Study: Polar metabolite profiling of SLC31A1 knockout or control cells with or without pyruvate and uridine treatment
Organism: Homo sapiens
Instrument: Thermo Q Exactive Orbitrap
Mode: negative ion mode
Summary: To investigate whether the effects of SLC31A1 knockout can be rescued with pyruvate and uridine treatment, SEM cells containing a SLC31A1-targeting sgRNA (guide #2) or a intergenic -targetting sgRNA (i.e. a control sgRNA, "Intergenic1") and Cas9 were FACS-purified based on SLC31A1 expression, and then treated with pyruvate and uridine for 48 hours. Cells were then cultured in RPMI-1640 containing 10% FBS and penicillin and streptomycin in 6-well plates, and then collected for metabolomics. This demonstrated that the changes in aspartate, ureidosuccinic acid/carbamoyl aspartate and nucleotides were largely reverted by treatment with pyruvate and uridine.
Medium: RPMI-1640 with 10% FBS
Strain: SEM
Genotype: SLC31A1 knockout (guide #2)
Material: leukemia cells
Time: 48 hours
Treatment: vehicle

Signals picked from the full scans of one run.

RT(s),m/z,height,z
263,154.985,1.0e7,-
263,257.963,6.2e6,-
263,177.979,3.4e6,-
263,277.990,2.8e6,-
263,228.008,2.3e6,-
264,256.974,5.2e6,-
265,394.987,5.8e6,-
265,154.996,3.9e6,-
265,87.996,3.7e6,-
265,124.987,3.5e6,-
265,232.993,3.5e6,-
265,353.975,3.2e6,-
265,258.999,2.4e6,-
265,112.987,2.0e6,-
266,200.984,2.0e6,-
266,243.986,2.0e6,-
268,257.970,1.5e7,-
268,94.996,4.5e6,-
268,395.168,3.3e6,-
268,184.023,2.9e6,-
268,139.023,1.9e6,-
269,258.018,2.9e6,-
269,203.995,7.3e6,-
270,395.049,2.2e6,-
270,306.956,1.9e6,-
271,197.977,2.9e6,-
272,258.026,2.2e6,-
272,350.976,1.4e8,-
272,352.971,1.3e7,-
272,234.985,2.5e6,-
272,188.984,2.1e6,-
273,396.022,1.7e6,-
273,174.002,3.2e6,-
275,307.015,1.7e6,-
275,258.096,3.3e6,-
275,795.941,2.0e6,-
275,88.107,1.8e6,-
276,198.990,1.0e7,-
276,123.994,4.7e6,-
276,111.994,2.5e6,-
276,150.002,2.1e6,-
278,153.993,9.9e6,-
278,107.991,6.8e6,-
278,305.970,4.3e6,-
278,306.967,3.9e6,-
278,201.021,3.2e6,-
278,241.974,1.8e6,-
279,395.020,1.0e7,-
279,395.008,8.3e6,-
279,257.945,4.0e6,-
279,124.994,1.1e7,-
279,306.843,1.7e6,-
281,135.986,7.5e6,-
281,228.979,7.4e6,-
281,87.996,4.0e6,-
281,352.981,3.0e6,-
281,154.003,2.5e6,-
281,200.013,2.5e6,-
282,257.937,2.0e6,-
282,138.991,4.2e6,-
282,189.992,2.8e6,-
284,396.022,1.9e6,-
284,303.975,4.4e7,-
284,138.020,3.2e7,-
284,258.093,5.8e6,-
284,106.996,5.3e6,-
284,226.009,4.7e6,-
284,188.984,2.3e6,-
285,395.036,3.9e6,-
285,258.019,3.5e6,-
285,153.993,7.6e6,-
285,257.866,3.7e6,-
285,321.985,3.1e6,-
287,394.944,1.7e7,-
287,198.002,3.2e6,-
287,215.987,1.8e6,-
288,301.012,6.9e6,-
288,394.763,3.7e6,-
290,257.996,1.9e7,-
290,257.993,1.8e7,-
290,394.992,1.3e7,-
290,307.004,3.4e6,-
290,197.977,2.2e6,-
290,229.999,2.0e6,-
291,87.885,1.5e7,-
291,395.180,3.9e6,-
291,154.003,2.7e6,-
291,88.106,1.7e6,-
291,140.990,1.7e6,-
292,258.010,8.3e6,-
292,398.966,5.6e6,-
293,791.946,1.2e8,-
293,793.942,2.2e7,-
293,242.982,1.6e7,-
293,233.982,1.4e7,-
293,151.981,7.5e6,-
293,106.996,6.4e6,-
293,87.997,4.9e6,-
293,225.997,3.5e6,-
293,212.018,2.7e6,-
293,277.990,2.5e6,-
293,139.023,2.4e6,-
293,178.987,1.9e6,-
294,394.924,1.0e7,-
294,398.958,5.7e6,-
294,306.949,3.0e6,-
295,257.945,3.9e6,-
295,261.214,3.2e6,-
296,98.743,4.7e6,-
296,258.026,2.3e6,-
297,257.960,9.3e6,-
297,258.010,9.3e6,-
297,790.943,3.3e8,-
297,87.885,1.6e7,-
297,153.993,8.2e6,-
297,87.884,5.1e6,-
297,262.988,3.6e6,-
297,257.866,3.1e6,-
297,394.746,2.7e6,-
297,88.107,2.0e6,-
297,242.005,1.8e6,-
298,257.954,9.8e6,-
299,394.966,2.3e9,-
299,396.961,1.8e8,1
299,792.940,8.0e7,-
299,123.999,9.3e6,-
299,94.996,4.2e6,-
299,795.942,3.1e6,-
299,176.984,1.9e6,-
299,228.008,1.7e6,-
300,260.992,3.2e7,-
300,275.980,5.0e7,-
300,110.991,3.4e7,-
300,276.988,3.2e7,-
300,139.989,2.6e7,-
300,213.992,2.2e7,-
300,201.992,7.9e6,-
300,164.018,3.5e6,-
300,112.987,2.1e6,-
302,259.977,2.3e8,-
302,351.979,2.0e7,-
302,204.979,6.0e6,-
302,185.969,5.2e6,-
302,162.002,5.1e6,-
302,154.996,3.8e6,-
302,395.168,3.7e6,-
302,215.988,2.7e6,-
302,188.984,2.6e6,-
302,175.982,2.5e6,-
302,184.023,2.0e6,-
302,235.977,1.7e6,-
303,395.020,1.1e7,1
303,394.881,2.4e6,-
303,216.979,6.1e6,-
303,168.984,5.7e6,-
303,234.985,2.5e6,-
304,258.985,3.6e8,-
304,259.984,2.7e8,1
304,273.976,5.2e7,1
304,277.990,3.4e6,-
304,257.937,2.5e6,-
304,243.989,1.9e6,-
305,230.981,7.6e6,-
305,261.974,3.8e6,-
305,156.001,2.0e6,-
306,306.986,5.6e8,1
306,138.986,3.7e8,-
306,395.968,3.7e8,-
306,197.987,1.2e8,-
306,169.992,1.1e8,1
306,260.980,2.9e7,-
306,153.993,1.1e7,-
306,794.940,8.6e6,-
306,217.987,6.2e6,-
306,106.996,5.8e6,-
306,199.983,5.6e6,-
306,261.995,5.4e6,-
306,171.015,5.4e6,-
306,214.987,3.8e6,-
306,278.983,3.3e6,-
306,205.974,2.6e6,-
306,175.486,2.5e6,-
307,231.982,2.6e7,-
307,257.982,2.7e9,-
307,229.987,3.0e8,-
307,155.000,2.6e7,-
307,231.990,2.5e7,-
307,261.980,2.4e7,-
307,200.018,2.2e7,-
307,155.993,1.8e7,-
307,140.982,1.8e7,-
307,227.005,1.8e7,-
307,199.010,1.7e7,-
307,205.987,1.2e7,-
307,245.982,7.9e6,-
307,244.974,7.8e6,-
307,394.931,6.2e6,-
307,175.010,5.6e6,-
307,202.987,2.7e6,-
307,201.002,2.2e6,-
307,234.970,2.0e6,-
307,200.984,1.9e6,-
309,232.974,1.6e7,-
309,122.991,5.6e7,-
309,277.975,4.8e6,-
310,258.027,1.9e6,-
310,110.991,3.2e7,-
310,138.020,3.1e7,-
310,153.993,9.4e6,-
310,215.995,5.6e6,-
310,139.985,3.5e6,-
310,257.938,2.6e6,-
310,257.878,2.2e6,-
312,174.984,1.5e7,-
312,172.023,9.2e6,-
312,258.000,6.8e6,-
312,232.986,3.4e6,-
312,154.996,2.8e6,-
313,153.997,3.8e8,-
313,196.979,2.0e7,2
313,394.987,7.1e6,-
313,151.981,6.4e6,-
313,395.000,5.1e6,-
313,277.994,4.8e6,-
313,154.963,4.6e6,-
313,87.996,4.0e6,-
313,258.999,2.3e6,-
313,178.987,1.8e6,-
315,394.884,2.2e6,-
315,257.963,5.3e6,-
315,189.979,1.7e6,-
316,395.020,7.3e6,-
316,258.011,6.6e6,-
316,758.971,6.5e6,1
316,229.016,3.3e6,-
316,230.008,1.9e6,-
318,269.039,6.8e6,-
318,363.997,2.5e6,-
319,276.016,2.0e6,-
321,228.013,2.4e7,-
321,272.002,6.2e6,-
321,198.015,4.3e6,-
321,257.874,3.5e6,-
321,258.096,2.4e6,-
322,275.013,1.5e7,-
322,245.015,2.6e6,-
322,362.993,1.2e7,-
322,130.087,2.8e6,-
324,184.961,6.7e6,-
324,80.965,3.1e6,-
324,94.981,2.9e6,-
324,126.968,1.9e6,-
325,89.024,2.0e7,-
325,395.000,2.5e6,-
328,394.924,3.9e6,-
335,257.959,2.3e6,-
338,106.996,1.9e6,-
340,395.175,1.7e6,-
341,177.041,4.4e6,-
344,394.924,5.0e6,1
344,89.024,2.4e7,-
344,394.758,1.8e6,-
344,141.019,1.7e6,-
346,191.020,2.2e6,-
347,394.897,1.8e6,-
347,257.873,1.7e6,-
349,129.019,8.2e6,-
349,153.993,3.0e6,-
349,233.030,2.9e6,-
349,112.988,2.5e6,-
351,398.967,1.8e6,-
352,110.991,9.3e6,-
352,142.999,4.0e6,-
352,190.036,2.6e6,-
353,154.985,2.8e6,-
353,257.963,1.8e6,-
355,154.963,3.0e6,-
356,257.959,2.0e6,-
356,99.009,3.4e6,-
356,111.009,2.5e6,-
358,151.981,2.2e6,-
359,394.987,3.5e6,-
361,89.024,2.4e7,-
366,426.938,1.5e7,-
369,428.933,2.1e6,-
369,427.941,2.6e6,-
380,153.992,2.3e6,-
381,153.992,2.5e6,-
381,395.173,2.2e6,-
383,151.981,2.4e6,-
384,394.924,5.7e6,1
386,154.985,1.9e6,-
387,153.993,2.2e6,-
389,395.173,2.0e6,-
389,124.994,1.9e6,-
391,394.897,1.9e6,-
398,812.924,1.9e6,-
399,139.989,2.4e6,-
401,89.024,1.4e7,-
412,89.024,1.4e7,-
412,75.009,1.9e6,-
417,75.009,1.6e7,-
417,142.015,1.7e6,-
418,128.035,3.4e7,1
418,89.024,2.0e7,1
418,119.035,1.7e7,1
418,146.046,1.9e6,-
420,364.992,5.2e7,1
420,275.013,7.0e6,-
420,362.994,6.6e6,1
420,586.993,2.5e6,1
420,172.025,1.0e7,1
421,333.019,1.9e6,-
421,75.009,1.8e7,1
421,115.004,4.4e6,1
421,383.047,3.9e6,1
421,165.067,1.9e6,1
423,391.033,4.3e6,1
426,191.020,2.1e7,-
426,129.019,1.4e7,1
426,114.056,5.3e6,1
426,99.009,2.0e6,-
427,89.024,1.6e7,-
429,394.965,2.6e8,1
429,257.982,1.4e8,1
429,306.986,4.2e7,1
429,138.986,2.2e7,-
429,229.987,1.5e7,1
429,152.989,1.4e7,-
429,105.019,1.2e7,-
429,169.992,9.2e6,-
429,790.943,8.1e6,-
429,350.976,7.7e6,1
429,181.992,3.4e6,1
429,122.991,3.3e6,-
429,274.000,2.5e6,-
429,273.976,2.5e6,-
429,275.980,2.3e6,-
429,276.988,2.3e6,-
429,138.002,2.3e6,1
429,303.975,2.1e6,-
429,110.991,1.9e6,-
430,461.075,2.1e6,-
431,261.062,2.8e7,-
433,171.030,6.4e6,1
433,262.065,3.2e6,-
436,105.019,3.1e7,1
438,94.981,2.2e6,-
439,219.032,5.1e6,1
439,233.030,2.1e6,-
439,305.033,1.9e6,1
442,394.965,1.4e8,1
442,257.982,4.8e7,1
442,306.986,2.2e7,1
442,138.986,7.2e6,-
442,229.987,4.9e6,1
442,152.989,3.8e6,-
442,350.976,1.7e6,1
451,323.063,3.1e6,-
453,365.993,3.0e6,-
454,103.004,2.2e6,-
457,94.981,3.9e6,-
459,394.966,2.0e8,1
459,257.982,9.2e7,1
459,306.986,3.5e7,1
459,138.986,1.3e7,-
459,229.987,9.9e6,1
459,130.015,8.7e6,1
459,152.989,6.1e6,-
459,169.992,4.9e6,-
459,88.004,3.1e6,-
459,350.976,2.7e6,1
459,276.988,2.4e6,-
459,122.991,2.0e6,-
459,426.938,2.0e6,1
459,273.977,1.8e6,-
460,75.009,2.9e6,-
460,131.035,2.9e6,1
461,363.038,2.5e6,1
461,277.038,2.2e6,-
463,103.004,2.2e7,-
466,173.009,7.9e6,1
469,367.070,2.7e6,1
469,335.043,4.5e7,1
469,334.047,1.2e7,-
469,369.014,1.7e6,1
470,327.057,9.4e6,1
471,163.025,2.5e8,1
471,195.051,1.0e7,1
471,104.007,2.4e6,-
472,337.059,6.1e6,-
474,307.048,2.3e7,1
474,306.052,5.7e6,-
474,117.019,2.1e6,-
474,339.075,1.7e6,1
475,165.040,8.3e7,1
475,299.062,2.3e6,1
475,308.067,2.1e6,-
476,279.053,4.0e7,1
476,278.057,9.7e6,-
